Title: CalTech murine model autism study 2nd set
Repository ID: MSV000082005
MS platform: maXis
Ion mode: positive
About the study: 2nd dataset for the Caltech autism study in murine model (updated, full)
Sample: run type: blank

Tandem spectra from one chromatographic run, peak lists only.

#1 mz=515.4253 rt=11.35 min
above 33% of base peak | 368.2856; 513.3765
8-33% | 212.1474; 217.9711; 221.1495; 233.1426; 242.1481; 359.2802; 359.7897; 360.2776; 368.7939; 512.3683; 515.4272
below 8% | 155.1498; 182.1426; 191.9924; 208.1478; 234.0088; 283.0869; 312.7412; 350.2765; 359.7555; 370.7841; 419.3991; 475.1461; 493.0249; 506.4305; 513.2430

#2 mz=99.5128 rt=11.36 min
above 33% of base peak | 97.0117
8-33% | 78.9994; 88.0082; 88.9995; 96.0077; 98.0058

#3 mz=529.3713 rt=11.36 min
above 33% of base peak | 527.3558; 529.3694
8-33% | 188.0248; 287.1114; 455.2975
below 8% | 202.0437; 209.0011; 211.0258; 215.0520; 229.0326; 230.9362; 235.1723; 268.1813; 288.1002; 288.3452; 299.0859; 330.2127; 375.3032; 457.2758; 469.3053; 478.2578; 511.2068; 511.3630; 526.3651; 526.4169; 526.9070; 527.2719; 527.8648

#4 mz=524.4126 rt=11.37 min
above 33% of base peak | 332.3104; 522.5971; 522.9115; 524.4102
8-33% | 93.0347; 152.0789; 157.0164; 167.0383; 173.0260; 240.1131; 251.0348; 252.1292; 294.2236; 313.2875; 319.2618; 327.9070; 349.3241; 378.2917; 382.0448; 388.2414; 403.2449; 405.2111; 407.2979; 455.3030; 492.7982; 519.4019; 521.3970; 522.3963

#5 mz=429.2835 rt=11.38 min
above 33% of base peak | 429.2811
8-33% | 427.3145
below 8% | 97.1000; 138.9861; 143.0122; 151.0743; 155.0204; 171.0157; 172.0135; 180.1274; 197.0135; 198.9937; 213.0078; 229.0000; 232.9972; 247.0091; 271.8116; 283.0838; 313.2553; 322.1988; 387.2657; 407.3017; 408.2813; 408.7752; 409.3034; 426.7451; 427.1988; 427.4700

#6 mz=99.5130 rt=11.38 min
above 33% of base peak | 88.0045; 96.0096; 97.0108
8-33% | 88.0998; 90.9488; 92.8671
below 8% | 87.0047

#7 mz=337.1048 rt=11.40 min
above 33% of base peak | 337.1065
8-33% | 111.0067; 137.0579; 167.1027; 167.1438; 232.1061; 235.1595; 250.9872; 273.0461; 277.1818; 309.3786; 314.1349; 315.2192; 320.0610; 327.9308; 335.1435; 335.2292; 335.2709
below 8% | 193.1402; 266.1036; 273.0800; 278.8662; 294.2108; 312.2209; 319.2834; 333.8656

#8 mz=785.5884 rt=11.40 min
above 33% of base peak | 184.0738; 785.5910
below 8% | 124.9991; 185.0794; 245.2310; 319.2205; 613.4789; 783.1697; 783.6027

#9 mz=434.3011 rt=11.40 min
above 33% of base peak | 194.9954; 197.0111; 198.9915; 210.9907; 213.0074; 229.0007; 232.9968; 247.0139; 434.2993
8-33% | 109.0286; 127.1374; 167.0540; 179.0042; 180.9795; 182.9924; 196.9761; 198.9701; 214.0106; 214.9874; 217.0007; 230.0012; 231.0175; 232.0158; 267.0932; 281.1045; 283.0750; 409.2846; 432.3681

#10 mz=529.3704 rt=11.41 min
above 33% of base peak | 529.3709
8-33% | 287.1122; 455.2976; 526.3375; 527.3554
below 8% | 87.0432; 173.9472; 174.0130; 188.0331; 211.7927; 214.9796; 335.1594; 337.2162; 359.2688; 365.6997; 368.7975; 397.2579; 418.2258; 426.7660; 442.2901; 457.3018; 491.2605; 497.3633; 513.3728; 526.2930; 526.3894; 527.2878; 527.4197

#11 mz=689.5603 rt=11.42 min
above 33% of base peak | 117.0899; 353.2863; 354.2845; 355.2841; 356.2869; 522.9129; 523.4174; 524.4079; 524.9122; 525.4088
8-33% | 175.1335; 244.1656; 273.1934; 291.2105; 331.2351; 331.3023; 332.3087; 357.2954; 366.7702; 367.2657; 429.2828; 523.9058; 524.3181; 525.9095; 687.4722
below 8% | 302.2056; 375.7743; 523.7040

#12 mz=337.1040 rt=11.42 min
above 33% of base peak | 337.1015
8-33% | 87.0784; 109.0976; 114.0833; 120.9424; 195.1008; 197.0522; 203.8773; 223.2391; 233.1987; 300.1552; 326.9911; 333.9625; 335.2138
below 8% | 107.0876; 135.0428; 151.0252; 219.1138; 223.1736; 232.8785; 311.0120

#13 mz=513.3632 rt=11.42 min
above 33% of base peak | 359.2762; 368.2963; 511.3678
8-33% | 115.0754; 169.0325; 182.1443; 212.1477; 221.1434; 223.1493; 241.1497; 242.1435; 247.0167; 247.9759; 285.1183; 323.1392; 359.7809; 360.0273; 360.6938; 368.7909; 370.7919; 377.0422; 378.1846; 394.3122; 430.8397; 446.2323; 490.8233; 491.2701; 511.4301

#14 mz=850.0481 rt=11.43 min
above 33% of base peak | 808.0005; 850.0453
8-33% | 515.4253; 675.9796; 809.0014; 847.5753
below 8% | 221.1510; 245.9372; 247.9301; 359.7853; 368.2895; 368.7848; 451.9560; 515.9253; 516.4254; 516.9312; 522.9117; 524.4052; 536.9465; 543.9597; 563.9750; 583.9689; 655.9939; 807.8736; 810.0204; 845.6029; 846.6076; 847.6088

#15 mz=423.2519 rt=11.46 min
above 33% of base peak | 189.0042; 203.0214; 395.2292
8-33% | 87.0415; 109.0279; 143.0004; 155.0383; 173.0108; 174.0196; 174.9889; 176.9856; 187.0241; 191.0067; 193.0151; 199.0309; 243.0863; 257.1031; 321.1473; 341.2130; 375.1905; 377.2151; 379.2235; 382.2198; 400.2386; 401.2466; 402.2408; 403.2203; 421.2373

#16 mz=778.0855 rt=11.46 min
above 33% of base peak | 693.9915
8-33% | 279.2426; 561.9617; 694.9974; 736.0399; 774.5825; 775.4328; 775.5381; 775.5918; 775.6227; 776.5035; 776.5513; 778.0958
below 8% | 167.0731; 168.0693; 204.0876; 269.1926; 270.0940; 306.1822; 306.9503; 315.9394; 403.1928; 469.3011; 507.3961; 541.9539; 613.5309; 648.4533; 775.2914

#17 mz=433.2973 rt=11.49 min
above 33% of base peak | 197.0116; 229.0016; 433.2981
8-33% | 194.9935; 198.9897; 213.0053; 214.0071; 214.9892; 215.0012; 217.0005; 230.0021; 231.0190; 232.9902; 247.0129; 248.0105; 267.0928; 281.1086; 431.2360
below 8% | 172.9967; 178.9994; 195.9917; 196.9773; 198.0095; 227.1048; 249.0139; 282.1026; 283.0977; 431.1987

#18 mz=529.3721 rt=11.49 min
above 33% of base peak | 527.3585; 529.3718
8-33% | 287.1107; 455.3008
below 8% | 82.9423; 173.0224; 175.1319; 198.9903; 215.0536; 215.1650; 240.0460; 248.9342; 258.1075; 268.9574; 276.8792; 289.1261; 343.1713; 379.7662; 381.7188; 386.2307; 413.2677; 441.2598; 456.3057; 457.3096; 495.6623; 511.3628; 526.3353; 527.8359

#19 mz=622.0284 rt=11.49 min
above 33% of base peak | 622.0319
8-33% | 153.0034; 155.0181; 171.0117; 619.4237; 619.5470
below 8% | 119.0066; 121.0134; 125.9940; 145.0588; 206.9702; 245.9361; 247.9324; 269.9383; 285.9515; 292.2685; 295.2624; 391.3043; 392.3029; 393.9704; 413.9791; 477.9973; 540.0031; 558.0170; 618.4024; 619.3132; 620.3575; 620.4114

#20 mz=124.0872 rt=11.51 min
above 33% of base peak | 124.0871
below 8% | 113.9681

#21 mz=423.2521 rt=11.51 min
above 33% of base peak | 189.0084; 378.2224; 381.3155; 395.2355; 397.2263; 421.2383
8-33% | 117.0953; 133.1089; 157.0233; 158.9950; 171.0341; 173.0105; 175.9925; 187.0238; 189.0372; 212.9488; 255.9117; 267.1461; 348.2817; 358.8705; 361.3113; 377.2276; 382.1005; 388.7806; 396.2242; 398.2374; 400.2323; 402.7866

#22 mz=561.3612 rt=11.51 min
above 33% of base peak | 561.3617
8-33% | 87.0480; 245.0254; 297.0382; 455.3062; 456.2985; 524.9226; 559.3857; 559.5078
below 8% | 99.0443; 105.0337; 118.9984; 163.0283; 165.0534; 211.0936; 212.1036; 234.1718; 239.1158; 239.1793; 287.1050; 331.3120; 388.2372; 479.1386; 515.3250; 524.4130; 527.3470; 557.4171; 558.3599

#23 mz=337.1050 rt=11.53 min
above 33% of base peak | 337.1025
8-33% | 256.2244; 335.1755; 335.2212
below 8% | 125.0206; 137.0564; 167.1077; 173.1118; 176.9628; 193.0793; 203.0345; 226.1227; 226.2152; 275.1712; 288.8792; 314.9286; 317.1259; 319.2473; 319.2959; 321.1081; 335.1221

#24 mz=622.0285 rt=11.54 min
above 33% of base peak | 622.0298
8-33% | 87.0453; 171.0153
below 8% | 77.0521; 118.0935; 121.0146; 139.0281; 153.0046; 155.0210; 166.1180; 167.0691; 169.0433; 203.1227; 208.9223; 243.9412; 287.9413; 337.2235; 391.3085; 392.3100; 393.9690; 415.8309; 476.0031; 477.9924; 540.0025; 619.3810; 619.4155; 619.5090; 620.3713

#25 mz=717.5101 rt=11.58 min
above 33% of base peak | 117.0912; 175.1329; 215.1447; 233.1735; 244.1654
8-33% | 101.0944; 115.0726; 159.1402; 176.1374; 186.1261; 255.1629; 273.1917; 291.2201; 302.2097; 302.7099; 331.2314; 385.2709; 447.2970; 527.4042; 563.3817; 715.4769; 717.5084
below 8% | 187.1243; 371.2399; 382.3138; 385.2320; 703.5181; 715.5669

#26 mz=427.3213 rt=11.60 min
above 33% of base peak | 427.3180
8-33% | 185.0582; 199.0782; 356.2678; 371.2599; 395.2979; 425.2112; 425.2773
below 8% | 111.0114; 114.0082; 156.0502; 158.0394; 167.0551; 171.0186; 175.0081; 184.0472; 195.0562; 206.1952; 211.0879; 241.2174; 284.1849; 297.1946; 321.2017; 355.2600; 374.3544; 381.2731; 385.2851; 406.2778

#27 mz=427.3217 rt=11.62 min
above 33% of base peak | 427.3187
8-33% | 172.0546; 185.0583; 204.0452; 355.2621; 371.2559
below 8% | 81.0316; 82.0021; 102.9821; 127.0145; 143.0128; 145.9970; 173.0062; 196.0596; 199.0807; 201.0852; 203.8842; 253.1274; 255.1323; 317.1690; 325.2206; 339.2215; 361.2873; 382.2182; 395.3105; 411.3201; 424.7281; 425.1375

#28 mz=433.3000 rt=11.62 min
above 33% of base peak | 213.0065; 433.2983
8-33% | 197.0109; 198.9892; 210.9917; 214.9852; 229.0042; 247.0141; 431.2426
below 8% | 143.0023; 180.9767; 182.9989; 195.0007; 199.9925; 214.0076; 217.0037; 231.0159; 232.9911; 233.9994; 248.0100; 249.0056; 267.0879; 281.1057; 282.1065; 283.0898; 297.1068; 301.0928; 431.3606

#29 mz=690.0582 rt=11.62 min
above 33% of base peak | 355.2900; 356.2848; 523.4132; 523.9037; 524.4117; 524.9130; 525.4020; 525.9133; 687.4836
8-33% | 172.9911; 206.9616; 267.0017; 269.0013; 301.7070; 307.1868; 313.2935; 331.3046; 332.2973; 353.2878; 354.2863; 357.2920; 366.7661; 388.2314; 522.4186; 522.9050; 526.4084; 645.5793; 688.4875

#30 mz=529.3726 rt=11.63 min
above 33% of base peak | 529.3707
8-33% | 188.0311; 287.1122; 455.3007; 527.3546
below 8% | 115.9663; 145.0109; 172.0069; 189.0371; 194.0021; 214.9891; 238.1292; 243.0890; 258.1069; 281.9930; 284.0050; 288.1203; 313.1796; 360.1912; 371.2028; 421.6960; 425.2863; 434.8603; 457.3029; 458.3700; 525.1776; 526.3986; 527.4162

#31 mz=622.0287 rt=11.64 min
above 33% of base peak | 622.0289
8-33% | 87.0463; 171.0143; 391.3048; 540.0056; 619.3629
below 8% | 166.1302; 189.0222; 206.9834; 245.9059; 246.9215; 247.9287; 291.2188; 303.0457; 310.9424; 315.2851; 329.9612; 331.9598; 332.9447; 391.9745; 400.2686; 407.3026; 413.9804; 456.5243; 477.9890; 619.4485; 620.3847; 620.4315

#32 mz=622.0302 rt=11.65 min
above 33% of base peak | 622.0298
below 8% | 137.0091; 171.0159; 172.0126; 173.1163; 244.9337; 245.9373; 247.9335; 287.9464; 289.9434; 331.9680; 334.9333; 391.3015; 392.3129; 393.9745; 397.3078; 411.9740; 438.2482; 455.9838; 475.9886; 477.9825; 539.9312; 540.0005; 575.3979; 601.4727; 618.4883; 619.3837; 620.3522

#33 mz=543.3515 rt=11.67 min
above 33% of base peak | 543.3505
8-33% | 140.9886; 157.0166; 192.9803; 211.0979; 232.1065; 252.9942; 272.8670; 287.1119; 289.1097; 331.3013; 359.1286; 359.2776; 380.3189; 389.2799; 398.2874; 455.2908; 498.9854; 509.9970; 522.9302; 523.2809; 523.9107; 524.4197; 524.9084; 525.3798; 525.4149; 541.2914; 541.3601

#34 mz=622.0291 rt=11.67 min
above 33% of base peak | 622.0275
8-33% | 540.0070; 619.3571
below 8% | 87.0443; 117.0940; 159.1372; 164.0135; 171.0102; 175.1253; 183.0982; 184.9630; 203.0931; 243.9387; 290.9305; 291.1585; 321.1497; 329.9573; 331.1203; 351.9590; 357.2293; 461.3456; 506.3799; 538.3646; 558.0197; 560.2056; 586.5906; 599.4921; 620.3676

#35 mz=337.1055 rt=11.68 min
above 33% of base peak | 337.1045
8-33% | 335.1898; 335.2238
below 8% | 81.0714; 94.0785; 117.9580; 123.0389; 125.1363; 143.0293; 151.0970; 164.1121; 182.1190; 184.1692; 187.1141; 211.9271; 218.8324; 221.1152; 232.8703; 237.1115; 246.9410; 258.1199; 271.7759; 279.1814; 279.2191; 280.9675; 295.0948; 317.2081; 335.1071

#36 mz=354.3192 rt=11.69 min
above 33% of base peak | 331.3063; 354.3200
8-33% | 332.3041; 349.3120
below 8% | 75.0272; 77.0072; 81.0703; 93.0402; 95.0167; 96.0173; 107.0518; 117.0728; 128.9752; 135.0814; 142.1655; 145.1025; 147.0824; 149.0833; 177.1302; 293.2816; 312.3206; 313.2932; 333.3012; 348.8804; 349.2646; 350.3170; 352.2247; 352.3307

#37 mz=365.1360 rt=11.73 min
above 33% of base peak | 365.1377
8-33% | 351.7001; 363.2826
below 8% | 113.1288; 128.1095; 143.0633; 175.0113; 179.1071; 181.8706; 195.1216; 231.0398; 237.0517; 251.0532; 303.8037; 317.9074; 319.2003; 323.2440; 341.2114; 347.1635; 348.1788; 363.2012

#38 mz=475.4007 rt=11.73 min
above 33% of base peak | 137.0080; 155.0183; 171.0144; 433.3022; 473.2881; 475.4025
8-33% | 96.9951; 155.9968; 182.9984; 201.0068; 214.9879; 221.1143; 237.9814; 239.1135; 240.1115; 247.0201; 250.2500; 252.0538; 268.0999; 319.1718; 391.3032; 423.3429; 427.3505; 427.9310; 434.3056; 458.4049; 473.2104; 473.3955

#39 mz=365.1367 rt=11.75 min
above 33% of base peak | 365.1364
8-33% | 80.9303; 89.0577; 99.1171; 135.1218; 155.0693; 157.0404; 165.1666; 169.1155; 195.9313; 210.0517; 269.0411; 326.9723; 349.2463; 355.1861; 363.2492
below 8% | 135.0013; 151.0196; 226.9457; 229.0623; 235.1341; 243.1073; 265.1357; 296.0546; 361.8251; 362.9679

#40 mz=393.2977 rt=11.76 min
above 33% of base peak | 149.0235; 393.2978
8-33% | 167.0338
below 8% | 113.1395; 121.1053; 129.0593; 151.0239; 158.9648; 168.0401; 187.0775; 198.9731; 254.2120; 260.9173; 268.9702; 279.1494; 281.1789; 292.1395; 327.1279; 338.7753; 347.3218; 349.1863; 350.2787; 367.8684; 369.1869; 370.2050; 371.7491; 391.1481; 391.2596

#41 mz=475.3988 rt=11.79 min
above 33% of base peak | 155.0265; 171.0140; 475.4050
8-33% | 80.9672; 121.0134; 137.0065; 139.0034; 153.0027; 158.9938; 163.0178; 172.0173; 181.0878; 197.0089; 215.0015; 221.1014; 223.1178; 232.9972; 239.1131; 269.0878; 391.3170; 393.3064; 414.9959; 433.2979; 434.2999; 472.3791; 473.2941; 473.3535; 473.3879

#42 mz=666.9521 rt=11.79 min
above 33% of base peak | 87.0452; 666.9550
8-33% | 117.0896; 203.1303; 229.1423; 287.1837; 644.5910; 663.4750; 664.4726; 664.9758
below 8% | 145.0828; 171.0128; 175.1579; 214.1203; 235.1618; 285.2125; 286.0092; 410.2739; 457.2923; 493.3895; 494.3932; 556.4859; 591.3643; 631.4116; 643.5887; 653.3912

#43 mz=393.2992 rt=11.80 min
above 33% of base peak | 149.0238; 393.2971
8-33% | 113.1346; 167.0356
below 8% | 150.0268; 151.0284; 184.0686; 225.0427; 281.1722; 303.8327; 321.1461; 372.2009; 375.0367; 390.2697; 390.6567

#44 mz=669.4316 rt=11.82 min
above 33% of base peak | 669.4309
8-33% | 87.0446; 666.9622; 667.4611
below 8% | 81.0311; 81.0728; 120.0857; 171.0113; 200.1223; 203.1310; 225.0426; 229.1469; 231.0359; 258.1380; 307.0241; 332.0675; 342.9945; 356.0932; 359.0260; 417.2468; 420.2694; 480.7958; 482.9480; 494.3928; 621.3370; 646.9315; 649.4095; 652.5180

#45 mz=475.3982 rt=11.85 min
above 33% of base peak | 171.0143; 475.3989
8-33% | 137.0035; 153.0040; 155.0222; 156.0231; 172.0093; 189.0235; 197.0132; 198.9891; 223.1221; 239.1158; 269.0892; 391.3091; 433.3017; 434.3039; 473.2990; 473.3816
below 8% | 138.0117; 154.0043; 196.9598; 214.9808; 215.1024; 247.0170; 295.0840; 348.1190; 353.1783; 473.4389

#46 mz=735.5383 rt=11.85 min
above 33% of base peak | 117.0915; 175.1327; 233.1759
8-33% | 101.0934; 115.0755; 118.0947; 184.0726; 204.1557; 234.1793; 251.1900; 262.1989; 291.2190; 291.7134; 309.2236; 349.2567; 407.2943; 732.5076; 733.5374; 733.5817
below 8% | 109.0994; 166.1234; 242.1967; 289.1993; 314.2327; 320.7337; 320.9311; 733.4937; 735.5474

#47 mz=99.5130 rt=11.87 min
above 33% of base peak | 88.0059; 96.0076; 97.0078
8-33% | 89.0031; 92.9494; 95.9546; 97.0285; 97.1292; 98.0087

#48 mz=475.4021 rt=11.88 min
above 33% of base peak | 171.0145; 475.3978
8-33% | 121.0144; 137.0063; 155.0205; 229.0008; 248.0178; 391.3142; 407.2915; 433.3013; 434.3008; 473.2956; 473.3724
below 8% | 109.0352; 153.0028; 164.9809; 195.0002; 214.0128; 218.0868; 224.1162; 241.1186; 273.0987; 284.0767; 295.2827; 442.3009; 461.4265; 472.2353; 472.3672

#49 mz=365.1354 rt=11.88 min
above 33% of base peak | 365.1322
8-33% | 243.1082; 251.0607; 312.9274; 321.1796
below 8% | 96.0549; 105.0695; 133.9739; 148.9488; 149.0646; 153.0686; 164.9901; 224.0947; 246.8849; 255.0512; 256.7500; 267.2610; 289.9183; 303.1587; 323.8798; 327.1752; 332.1698; 335.1949; 335.6644; 341.8044; 343.7004; 356.7200; 363.1776

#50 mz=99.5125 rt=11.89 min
above 33% of base peak | 97.0106
8-33% | 87.0037; 88.0049; 88.0265; 96.0080; 98.0076
below 8% | 90.9501

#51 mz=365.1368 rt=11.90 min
above 33% of base peak | 365.1350
8-33% | 99.1160; 149.0101; 163.0707; 221.2287; 235.1240; 306.9288; 323.1670; 323.2181; 334.6698; 337.8958; 338.8986
below 8% | 80.9492; 113.0990; 116.9699; 128.0423; 151.0712; 155.0294; 180.9368; 225.0242; 226.9549; 310.8329; 319.0810; 321.1649; 333.1763; 338.7585; 357.2298; 363.2737
